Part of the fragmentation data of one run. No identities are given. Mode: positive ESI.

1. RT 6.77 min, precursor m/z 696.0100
mzs = [115.1048,117.0843,157.0985,157.1190,173.1457,175.1243,185.1391,186.1219,215.1422,231.1904,233.1812,234.1747,273.1834,305.8740,380.2464,438.2834,563.3883,617.4587,618.4629,619.4584,693.5689,696.0099]
intensities = [143,378,136,202,122,265,120,276,320,120,134,172,140,131,136,161,150,999,272,197,249,387]

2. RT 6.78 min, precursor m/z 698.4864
mzs = [81.0252,115.1083,117.0841,173.1509,185.1281,214.1543,233.1726,243.1725,244.1651,267.1739,273.1812,283.2606,305.8687,438.2864,467.3068,468.3105,505.3441,617.4604,618.4569,696.0128,696.5082,698.4864]
intensities = [16,39,37,58,17,18,38,16,15,16,15,29,19,20,15,17,15,145,44,92,76,999]

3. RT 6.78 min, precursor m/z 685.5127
mzs = [81.0244,99.0748,101.0907,108.0807,115.0690,115.1075,117.0861,137.1021,157.1191,173.1494,174.1530,175.1295,185.1314,195.1487,214.1521,231.1939,233.1729,243.1750,272.1958,301.2145,683.5591,685.5065]
intensities = [326,235,163,254,256,554,826,390,126,999,162,781,526,136,598,380,584,435,148,185,146,125]

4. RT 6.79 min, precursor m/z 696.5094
mzs = [81.0240,99.0704,115.1099,117.0872,166.1285,173.1492,175.1267,214.1509,215.1442,231.1924,267.1768,302.2041,380.7514,409.2740,429.2867,496.3306,617.4590,618.4687,679.4551,693.5574,694.4940,696.5084]
intensities = [178,124,153,171,117,268,182,257,205,162,261,126,122,144,162,124,999,261,187,124,144,443]

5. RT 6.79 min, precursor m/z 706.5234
mzs = [101.0923,108.0873,115.0718,115.1066,117.0879,133.0888,173.1510,174.1505,175.1277,176.0869,227.1992,231.1875,233.1741,234.1743,283.2621,284.2664,291.2101,292.2126,365.1352,366.1400,704.5145,704.9662]
intensities = [47,64,103,88,235,70,194,73,201,55,78,51,160,71,280,64,71,57,999,213,60,52]

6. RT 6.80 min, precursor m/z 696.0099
mzs = [87.0332,99.0739,108.0862,115.1076,133.0798,157.1132,173.1495,214.1544,231.1931,243.1734,247.8221,272.1967,273.1907,302.2048,380.2478,389.2549,467.3114,467.8030,563.3796,617.4600,618.4593,696.0068]
intensities = [127,129,195,224,141,178,119,194,156,166,150,133,133,139,146,146,165,117,136,999,345,515]

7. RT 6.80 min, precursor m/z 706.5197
mzs = [99.0725,101.0915,115.0722,115.1068,117.0864,157.1196,166.1231,173.1500,175.1310,203.1643,227.2011,231.1902,233.1733,283.2590,284.2628,289.2326,349.2561,365.1360,366.1391,367.1372,704.4577,704.4967]
intensities = [68,81,77,113,135,79,152,113,85,57,101,72,157,151,113,59,63,999,179,70,99,75]

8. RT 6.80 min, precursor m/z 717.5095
mzs = [81.0258,101.0898,115.1053,171.1364,173.1530,175.1287,214.1509,221.1323,233.1652,243.1812,283.2584,301.2136,330.7360,331.1638,359.7744,415.2482,607.3902,639.5184,663.4680,713.5603,714.5522,715.5604]
intensities = [134,190,318,301,481,354,337,134,157,269,472,279,144,138,138,138,147,131,134,511,999,226]

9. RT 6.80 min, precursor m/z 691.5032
mzs = [81.0256,99.0747,101.0928,108.0803,115.1069,117.0858,166.1306,173.1502,175.1271,177.1139,185.1298,186.1227,214.1520,215.1487,227.1962,231.1897,233.1745,291.2083,372.2499,389.2532,447.2895,505.3232]
intensities = [459,599,239,495,448,782,231,999,340,309,287,253,640,292,729,312,328,278,276,237,298,250]

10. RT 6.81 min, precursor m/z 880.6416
mzs = [87.0390,99.0738,101.0914,108.0812,115.0690,117.0846,157.1184,159.1341,166.1240,175.1305,204.1519,215.1631,233.1731,235.1589,262.1970,291.2168,320.2339,349.2612,416.3048,425.3144,599.4328,878.5941]
intensities = [220,437,298,690,284,877,214,506,303,935,278,220,999,186,654,431,209,392,245,211,184,225]

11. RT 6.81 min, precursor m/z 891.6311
mzs = [115.0686,117.0845,175.1303,186.1214,233.1716,244.1640,272.1802,273.1854,331.2258,355.0674,356.0717,371.1008,445.1196,505.3334,561.3602,563.3762,853.5915,887.5969,888.0999,888.6017,889.1038,889.6603]
intensities = [364,349,567,235,354,238,230,446,327,553,274,999,233,223,318,335,255,514,575,325,230,240]

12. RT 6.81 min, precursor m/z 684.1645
mzs = [99.0748,108.0802,115.1072,117.0859,137.1027,157.1170,166.1246,173.1507,175.1308,185.1329,214.1501,231.1968,233.1735,243.1729,272.1967,349.2562,365.1313,366.1392,367.1427,425.3137,681.5621,682.5696]
intensities = [382,166,489,999,159,190,269,671,779,303,241,405,728,294,182,202,205,138,161,166,366,226]

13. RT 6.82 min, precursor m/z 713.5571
mzs = [101.0923,115.0739,115.1050,117.0871,133.0832,137.1106,171.1365,173.1454,174.1540,175.1289,231.1952,243.1733,272.1940,365.1411,402.2348,563.3566,617.4600,710.8022,711.0026,711.4520,711.5697,713.5529]
intensities = [74,59,119,192,54,69,80,69,73,115,63,72,87,60,64,57,70,77,53,64,96,999]

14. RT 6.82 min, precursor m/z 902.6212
mzs = [87.0745,97.0738,115.9550,157.1010,175.1275,194.1379,214.1343,231.1354,244.1766,310.1839,429.2746,429.8038,563.3729,737.4924,781.9739,795.5515,899.1252,899.6307,900.1507,900.6443,900.7210,902.6193]
intensities = [41,44,46,70,56,41,46,39,41,41,41,50,48,44,46,45,59,194,163,238,45,999]

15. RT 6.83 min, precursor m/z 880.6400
mzs = [87.0360,99.0738,101.0903,108.0825,115.0701,117.0861,137.1030,157.1215,166.1247,175.1296,176.1311,204.1517,215.1556,217.1747,233.1727,251.1940,262.1946,291.2153,320.2370,349.2594,407.2967,483.3498]
intensities = [143,235,356,305,276,676,305,199,162,999,138,504,128,141,965,117,745,388,235,136,117,151]

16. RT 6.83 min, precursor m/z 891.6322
mzs = [99.0741,117.0880,175.1294,186.1179,214.1351,215.1431,235.1561,243.1576,244.1660,273.1846,297.0799,299.0583,355.0698,371.1038,389.2556,445.1207,563.3795,737.5075,793.5352,887.5986,888.0981,888.6065]
intensities = [486,466,596,653,393,390,343,709,366,882,330,356,776,380,350,519,456,453,336,722,739,999]

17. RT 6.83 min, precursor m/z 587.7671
mzs = [99.0726,108.0840,115.0723,117.0848,137.1023,166.1243,175.1310,176.1284,195.1454,204.1494,213.1172,233.1727,251.8108,311.2888,393.9674,395.3661,407.2923,467.4026,548.5100,558.0192,584.4888,586.0463]
intensities = [113,263,163,999,558,218,352,121,139,155,103,344,103,145,137,163,134,100,100,145,100,197]

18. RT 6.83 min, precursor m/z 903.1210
mzs = [117.0863,123.1040,157.0823,157.1287,166.1252,259.0928,273.1888,291.2167,387.2381,407.2973,477.3365,505.8513,679.4603,853.5832,888.9761,899.6381,900.1420,900.2120,900.6334,901.1504,901.6156,903.1226]
intensities = [59,31,32,33,56,36,42,32,37,34,38,32,54,51,32,175,160,32,180,84,607,999]

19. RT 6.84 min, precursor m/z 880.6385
mzs = [87.0372,99.0743,101.0917,108.0807,115.0694,117.0858,137.1026,157.1214,159.1353,166.1251,175.1301,195.1453,204.1535,233.1731,262.1939,291.2155,320.2354,320.7400,349.2543,378.2826,425.3145,483.3504]
intensities = [147,201,292,145,245,641,201,295,116,129,878,124,179,999,235,395,122,96,255,109,149,107]

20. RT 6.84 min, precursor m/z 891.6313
mzs = [115.0725,117.0864,175.1287,185.1150,186.1210,215.1445,233.1719,244.1608,273.1912,302.2035,355.0695,371.0986,389.2661,447.2921,505.3333,563.3823,621.4212,679.4633,737.4992,887.5998,888.1003,888.6011]
intensities = [409,999,397,413,459,514,418,416,469,679,750,370,330,447,483,368,315,535,531,765,717,500]

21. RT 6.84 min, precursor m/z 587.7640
mzs = [79.0585,87.0384,99.0747,101.0886,108.0785,115.0700,117.0868,118.0884,137.0998,157.1158,166.1236,175.1281,193.1369,233.1727,266.2584,291.2162,333.1978,383.3340,425.3004,483.3600,484.3559,586.0474]
intensities = [96,235,287,228,472,139,999,185,104,126,448,806,106,472,136,156,106,94,134,121,96,190]

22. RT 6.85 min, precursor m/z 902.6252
mzs = [87.0397,117.0873,157.1150,215.1451,244.1631,302.2028,339.2157,385.1162,389.2635,505.3340,545.3610,621.4181,679.4449,795.5457,899.1282,899.6249,899.7195,900.0872,900.1506,900.6497,901.0995,902.6226]
intensities = [23,43,19,25,25,25,19,21,21,33,23,30,27,21,26,62,21,25,126,100,30,999]

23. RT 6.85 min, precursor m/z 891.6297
mzs = [99.0736,115.0709,117.0874,175.1318,186.1203,215.1445,233.1705,243.1561,244.1608,273.1860,302.2065,331.2287,389.2671,447.3056,563.3738,621.4169,679.4629,795.5469,853.5949,887.5974,888.0984,888.6003]
intensities = [320,310,388,384,397,660,350,501,399,999,694,333,299,375,364,363,360,299,302,789,677,588]

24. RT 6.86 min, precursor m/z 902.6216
mzs = [117.0859,166.1233,186.1196,215.1436,233.1763,264.1780,302.2115,503.3169,505.3307,619.4032,737.5126,793.5340,795.5323,837.6873,853.5627,899.1351,899.5915,899.6494,900.1241,900.1605,900.6403,902.6214]
intensities = [18,23,15,18,29,21,23,19,21,21,34,20,21,17,17,21,22,57,35,40,69,999]

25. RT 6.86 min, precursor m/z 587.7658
mzs = [87.0379,99.0751,101.0956,108.0804,115.0697,117.0852,137.1022,138.1043,157.1182,166.1246,173.1365,175.1295,176.1342,195.1450,233.1770,234.1772,265.2591,285.1791,333.2138,483.3577,558.0195,586.0453]
intensities = [318,244,180,747,429,999,459,84,311,185,99,979,173,118,308,99,94,91,190,121,197,323]

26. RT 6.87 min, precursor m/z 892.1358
mzs = [101.0903,117.0859,157.1008,157.1192,175.1314,186.1223,215.1407,233.1737,244.1644,273.1856,302.2054,331.2293,360.2489,389.2552,447.3072,505.3366,563.3788,621.4134,679.4595,795.5394,888.1016,888.6043]
intensities = [595,729,502,524,775,725,688,677,830,999,827,596,492,412,481,446,512,658,615,638,648,585]

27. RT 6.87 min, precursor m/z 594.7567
mzs = [87.0390,99.0734,108.0799,117.0856,133.0829,137.0998,157.1183,166.1235,174.0704,175.1308,176.1387,186.1215,195.1367,195.8016,215.1415,233.1732,234.1819,302.2094,331.1902,389.2439,425.3163,505.3457]
intensities = [166,156,546,999,129,378,173,334,117,402,129,283,149,234,382,395,117,146,122,151,144,141]

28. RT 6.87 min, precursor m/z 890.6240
mzs = [99.0750,117.0851,157.1170,175.1295,186.1206,215.1457,233.1727,244.1625,273.1872,302.2087,331.2245,360.2495,389.2586,447.2941,505.3410,563.3739,679.4626,737.4931,795.5404,887.5984,888.1043,888.6005]
intensities = [381,955,535,731,720,612,508,717,598,685,437,435,433,577,580,499,460,387,433,903,999,526]

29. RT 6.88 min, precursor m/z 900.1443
mzs = [99.0778,101.0929,108.0804,117.0851,157.1170,186.1246,215.1353,273.1857,331.7368,389.2491,447.3019,506.3367,563.3783,621.4136,679.4609,737.5020,738.5048,853.5800,895.4778,896.5853,897.5648,900.1404]
intensities = [357,297,363,406,460,436,291,369,460,327,412,254,242,448,242,260,309,309,291,369,248,999]

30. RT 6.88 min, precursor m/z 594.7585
mzs = [87.0360,99.0753,101.0899,108.0819,115.0702,117.0863,137.1037,157.0984,157.1219,166.1238,175.1315,186.1263,195.1468,196.1453,215.1415,233.1718,235.1655,273.1834,279.1941,389.2560,447.2948,505.3342]
intensities = [210,351,174,927,234,624,450,303,300,864,999,336,498,168,297,525,222,309,225,273,423,234]

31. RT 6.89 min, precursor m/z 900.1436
mzs = [115.0705,117.0880,157.0986,157.1199,186.1238,215.1483,233.1784,289.2113,389.2550,485.3338,503.3285,505.3402,563.3853,621.4232,622.4208,679.4606,680.4557,735.4882,737.4975,738.4999,795.5441,900.1462]
intensities = [254,275,149,211,200,130,165,186,248,135,151,278,170,186,162,259,146,132,219,167,170,999]

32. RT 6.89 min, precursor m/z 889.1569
mzs = [101.0908,115.0709,117.0859,157.1179,175.1296,186.1213,215.1439,233.1745,244.1653,273.1834,302.2055,389.2480,447.2921,505.3334,563.3812,621.4162,679.4615,737.5102,738.5154,795.5453,853.5942,887.5936]
intensities = [568,374,999,721,468,552,985,849,987,932,600,564,552,771,995,719,907,654,362,589,359,867]

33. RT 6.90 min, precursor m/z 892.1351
mzs = [87.0383,99.0748,101.0906,117.0853,157.1182,175.1293,186.1212,215.1428,233.1728,244.1644,273.1848,302.2094,331.2233,389.2533,418.2885,447.2982,505.3412,563.3831,621.4222,679.4597,737.5015,795.5442]
intensities = [298,398,379,672,435,825,539,652,395,999,836,718,320,310,326,469,372,383,357,442,538,412]

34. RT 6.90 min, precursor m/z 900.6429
mzs = [117.0828,175.1276,186.1222,206.1394,215.1407,273.1829,389.2535,505.3247,506.3374,563.3860,564.3766,621.4213,679.4597,680.4595,737.5039,795.5352,796.5485,853.5773,891.6351,892.1205,898.6818,900.6423]
intensities = [165,206,214,142,186,266,168,181,165,150,170,212,235,155,204,225,230,188,152,181,145,999]

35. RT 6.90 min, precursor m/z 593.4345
mzs = [99.0738,101.0901,108.0800,115.0717,117.0860,137.1021,157.0995,157.1192,166.1236,175.1314,186.1194,195.8004,204.1490,215.1489,233.1706,291.2164,309.2228,389.2472,447.2922,505.3287,563.3818,564.3781]
intensities = [338,203,979,312,656,582,194,425,445,999,183,380,194,262,321,211,180,430,335,276,394,177]

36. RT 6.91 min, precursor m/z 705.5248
mzs = [99.0763,101.0957,108.0805,115.0723,115.1062,117.0870,137.1004,157.1186,166.1256,173.1512,174.1447,175.1268,214.1208,227.1992,231.1961,232.1808,233.1725,283.2403,283.2621,291.2118,365.1360,366.1404]
intensities = [49,59,138,87,289,431,72,77,47,294,102,344,63,123,85,47,209,46,151,47,999,82]

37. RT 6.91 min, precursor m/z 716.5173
mzs = [81.0242,99.0721,115.1059,117.0857,118.0075,173.1508,185.1280,214.1528,231.1897,233.1788,243.1759,283.2683,301.2308,330.2530,407.3042,429.2802,445.3199,543.5197,621.4255,713.4894,713.5521,714.5569]
intensities = [343,127,467,286,108,999,135,305,184,135,200,235,149,143,162,154,116,116,138,113,443,308]

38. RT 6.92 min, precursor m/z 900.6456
mzs = [87.0373,99.0752,157.1201,186.1226,233.1735,244.1608,302.2051,331.2290,389.7763,447.3009,534.3741,563.3719,621.4160,679.4686,680.4560,737.5049,738.5075,795.5377,897.6675,897.7144,899.1327,900.6442]
intensities = [226,226,258,427,220,500,163,245,233,277,236,333,399,320,163,496,324,339,270,195,273,999]

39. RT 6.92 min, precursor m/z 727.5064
mzs = [115.1061,149.1333,173.1505,231.1862,255.2263,272.7119,309.2772,330.2300,331.2250,344.0735,350.2757,419.2425,444.2808,582.3558,607.4067,664.4710,665.4587,685.4202,724.5700,725.4898,725.5842,727.5054]
intensities = [36,37,36,37,42,37,149,61,36,35,45,45,46,36,50,42,43,45,50,61,325,999]

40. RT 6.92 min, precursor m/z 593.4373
mzs = [81.0249,87.0367,99.0750,108.0812,115.0721,117.0849,137.1056,157.1194,166.1246,175.1304,186.1230,195.1440,195.8017,204.1530,224.1665,233.1711,273.1883,302.2068,389.2502,447.2899,448.2969,505.3346]
intensities = [254,337,239,999,166,986,228,318,181,239,252,230,179,222,160,237,164,194,179,333,199,160]

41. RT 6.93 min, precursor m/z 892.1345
mzs = [99.0746,101.0904,117.0870,157.1198,175.1292,186.1207,215.1437,233.1719,244.1648,273.1862,302.2065,302.7086,331.2296,360.2482,389.2542,447.2959,505.3394,563.3760,621.4160,679.4589,737.5023,795.5416]
intensities = [457,488,569,279,785,742,662,557,999,790,685,300,526,272,346,413,461,500,396,443,542,411]

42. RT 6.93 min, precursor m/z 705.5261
mzs = [101.0878,115.0736,115.1088,117.0868,118.0880,119.0860,157.1176,166.1274,173.1495,175.1309,176.1319,195.1484,203.1671,231.1880,233.1727,283.2636,291.2168,349.2608,365.1354,366.1367,407.3046,685.6432]
intensities = [46,61,152,413,101,50,77,75,290,461,89,80,68,95,178,109,175,73,999,96,83,45]

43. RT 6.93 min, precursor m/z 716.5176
mzs = [81.0221,101.0900,115.1060,117.0874,173.1503,174.1533,185.1332,214.1544,215.1627,231.1925,232.1970,243.1741,272.1971,273.1658,301.2164,301.7168,359.2540,371.2443,429.2896,430.2787,602.4354,713.5404]
intensities = [199,239,508,498,999,189,999,876,156,571,292,856,475,169,206,163,256,209,302,176,199,305]

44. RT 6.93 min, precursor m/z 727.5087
mzs = [99.0769,115.1053,117.0837,173.1496,214.1532,215.1415,231.1924,272.7063,309.2726,330.2500,552.3315,584.8793,608.3954,637.4035,664.4609,686.4273,717.5281,724.5619,725.0331,725.5847,725.6475,727.5045]
intensities = [32,36,77,72,65,34,27,31,87,28,32,30,44,28,91,27,29,30,127,200,30,999]

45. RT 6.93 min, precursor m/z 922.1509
mzs = [99.0742,101.0907,117.0860,157.1161,159.1334,175.1294,186.1215,215.1391,233.1728,244.1655,273.1841,302.2023,313.1968,331.2328,331.7306,389.2682,447.3056,679.4559,680.4641,738.5043,795.5406,893.1342]
intensities = [373,310,444,397,367,639,585,380,336,427,999,397,269,272,350,316,323,330,282,256,363,400]

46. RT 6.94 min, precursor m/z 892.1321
mzs = [99.0755,117.0856,157.1029,157.1186,159.1335,175.1288,186.1214,215.1416,233.1731,244.1635,273.1852,302.2057,331.2263,360.2495,389.2594,447.2980,505.3396,563.3773,621.4194,679.4593,737.5003,795.5397]
intensities = [409,750,243,332,301,489,628,999,428,751,883,905,535,487,381,409,355,409,410,447,459,396]

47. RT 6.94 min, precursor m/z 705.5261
mzs = [99.0733,101.0919,115.0715,115.1081,116.1100,117.0858,118.0893,137.1032,166.1291,173.1507,174.1496,175.1301,176.1377,195.1479,231.1930,233.1715,234.1800,291.2165,365.1355,366.1407,523.3839,702.5299]
intensities = [114,69,119,347,72,750,69,58,53,327,91,624,80,92,172,317,62,208,999,222,77,55]

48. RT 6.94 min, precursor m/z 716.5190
mzs = [81.0247,101.0908,115.1073,116.1093,117.0867,173.1504,175.1312,185.1308,214.1550,231.1926,233.1694,243.1758,272.1974,272.7059,283.2639,289.2365,301.2144,330.2409,371.2388,429.2814,488.3213,713.5541]
intensities = [259,147,694,138,536,999,347,538,870,388,318,426,215,209,145,130,239,114,119,184,107,138]

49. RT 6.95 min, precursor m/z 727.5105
mzs = [117.0875,155.0960,166.1268,173.1531,185.1290,231.1963,233.1655,243.1799,309.2746,330.2406,371.2309,495.2635,607.3787,608.3983,664.4621,665.4644,686.4470,717.0123,725.0311,725.5353,725.5883,727.5070]
intensities = [24,22,24,36,21,43,41,37,68,28,23,31,25,22,42,30,38,48,125,155,155,999]

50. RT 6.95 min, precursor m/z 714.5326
mzs = [99.0773,115.1078,117.0857,159.1321,173.1496,174.1560,175.1302,185.1299,195.1444,214.1533,231.1972,233.1736,234.1758,243.1748,272.1956,289.2401,301.2166,313.1960,429.2993,438.2898,447.2958,659.4642]
intensities = [181,599,638,153,912,300,272,634,123,959,170,476,145,999,279,121,202,185,155,134,132,119]

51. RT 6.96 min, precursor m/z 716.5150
mzs = [81.0259,101.0917,115.1057,116.1097,117.0858,137.1024,159.1335,173.1491,174.1572,175.1307,185.1291,214.1527,231.1937,233.1731,243.1733,272.1967,272.6961,289.2381,291.2148,301.2185,387.2727,429.2799]
intensities = [158,90,899,100,434,106,100,630,146,358,471,999,429,220,711,271,144,142,110,104,102,123]

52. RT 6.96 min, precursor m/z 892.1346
mzs = [99.0750,101.0916,117.0860,157.1180,175.1300,186.1216,206.1367,215.1458,233.1744,244.1648,273.1860,302.2073,331.2263,389.2538,447.2936,505.3377,563.3754,621.4197,679.4578,737.5045,795.5482,853.5766]
intensities = [457,611,871,618,889,801,486,787,593,616,983,894,756,680,871,999,688,670,628,628,698,462]

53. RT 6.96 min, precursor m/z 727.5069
mzs = [115.0697,115.1060,117.0859,173.1509,174.1542,183.2101,231.1904,289.2378,297.2400,309.2769,371.2408,608.3902,654.1473,664.4829,665.4533,685.4336,687.4542,718.6159,725.0332,725.5345,725.5789,727.5065]
intensities = [18,38,32,74,22,16,17,26,20,56,16,21,17,39,23,20,18,17,111,83,73,999]

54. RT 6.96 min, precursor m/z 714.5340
mzs = [81.0273,99.0735,101.0880,115.0685,115.1054,117.0869,137.0989,173.1499,174.1533,175.1314,185.1324,214.1534,215.1433,231.1962,243.1739,272.1952,272.6972,301.2168,301.7196,330.2347,349.2600,371.2406]
intensities = [212,173,141,133,609,499,107,687,152,269,461,999,119,352,471,295,116,216,129,112,121,114]

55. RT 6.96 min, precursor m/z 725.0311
mzs = [95.0798,108.0860,115.1094,157.1195,173.1494,214.1511,243.1780,302.2138,311.2203,322.7697,379.2527,495.2707,551.3275,607.3929,622.0264,663.4547,664.4512,716.5143,722.4587,722.4890,723.5250,725.0272]
intensities = [175,185,279,189,426,204,317,213,237,194,275,256,469,232,360,781,469,180,189,189,232,999]

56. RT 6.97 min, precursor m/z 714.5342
mzs = [81.0260,99.0759,101.0903,115.0722,115.1064,116.1098,117.0852,173.1500,174.1539,175.1302,185.1320,214.1523,231.1918,233.1725,243.1753,255.1558,272.1953,272.6991,301.2156,349.2650,369.2621,429.2852]
intensities = [183,95,241,94,678,122,389,851,118,203,511,999,280,207,620,113,490,103,107,110,108,105]

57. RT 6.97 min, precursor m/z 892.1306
mzs = [115.0706,117.0862,157.1001,157.1148,175.1286,186.1209,215.1418,233.1732,244.1638,273.1866,302.2089,331.2283,360.2443,389.2615,447.2953,505.3407,563.3774,621.4185,679.4609,737.5032,795.5392,853.5851]
intensities = [344,738,323,328,460,960,412,451,668,999,683,346,391,414,562,377,688,481,451,610,336,450]

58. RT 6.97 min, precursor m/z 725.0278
mzs = [115.1062,127.0681,133.0872,173.1511,175.0645,175.1317,214.1549,231.0175,243.1760,272.1978,309.2784,383.1423,495.2667,551.3263,552.3373,563.3746,607.3898,608.3839,663.4572,664.4594,716.5120,725.0286]
intensities = [350,190,255,555,200,270,225,190,684,240,395,250,260,969,290,190,769,345,999,450,225,744]

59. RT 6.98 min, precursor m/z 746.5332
mzs = [87.0366,101.0903,108.0822,115.1088,117.0857,137.1030,157.1195,160.1381,166.1227,173.1490,175.1320,186.1221,195.1510,204.1457,214.1542,215.1492,231.1874,233.1735,273.1881,291.2132,429.2757,484.3680]
intensities = [185,185,342,290,999,200,231,166,154,290,296,299,296,160,259,213,370,552,237,355,219,188]

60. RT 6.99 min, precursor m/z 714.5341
mzs = [81.0244,99.0725,101.0888,115.1065,116.1128,117.0852,173.1512,174.1552,175.1286,185.1326,214.1518,231.1883,233.1729,235.1619,243.1750,272.1989,311.2163,330.2358,388.7951,429.2817,465.3469,485.3461]
intensities = [213,111,120,890,113,416,999,143,120,381,622,150,300,138,368,215,141,114,82,177,91,179]

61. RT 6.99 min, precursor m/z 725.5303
mzs = [117.0826,173.1519,175.1285,193.7758,243.1740,255.1647,289.2401,298.7359,309.2784,348.9185,383.1402,447.2507,458.9396,495.2668,496.2733,551.3297,607.3839,663.4509,664.4491,685.4375,723.5364,725.5203]
intensities = [506,445,207,207,341,213,213,384,353,262,207,207,219,232,384,280,512,999,390,268,895,944]

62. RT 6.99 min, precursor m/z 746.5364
mzs = [108.0783,115.0709,117.0860,137.1033,157.1281,166.1242,173.1491,174.1548,175.1311,186.1216,195.1449,214.1514,215.1450,233.1727,243.1780,252.1925,271.2076,272.1932,309.2798,621.4255,743.5594,744.5231]
intensities = [145,444,999,448,259,236,397,164,731,287,261,161,416,482,384,148,208,243,202,154,195,176]

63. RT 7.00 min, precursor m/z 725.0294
mzs = [108.0800,115.1069,117.0873,173.1497,185.1315,201.0391,214.1538,233.1705,243.1752,295.2440,429.2797,439.2079,495.2670,551.3282,607.4020,609.4016,663.4586,664.4602,686.4427,721.5367,722.5646,725.0240]
intensities = [539,427,673,481,246,187,411,192,198,192,230,283,342,347,427,363,903,192,219,208,326,999]

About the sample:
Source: Homo sapiens
Mass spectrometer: maXis
Sample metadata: clinical group: healthy; material: skin
Title: DrugMetabolism
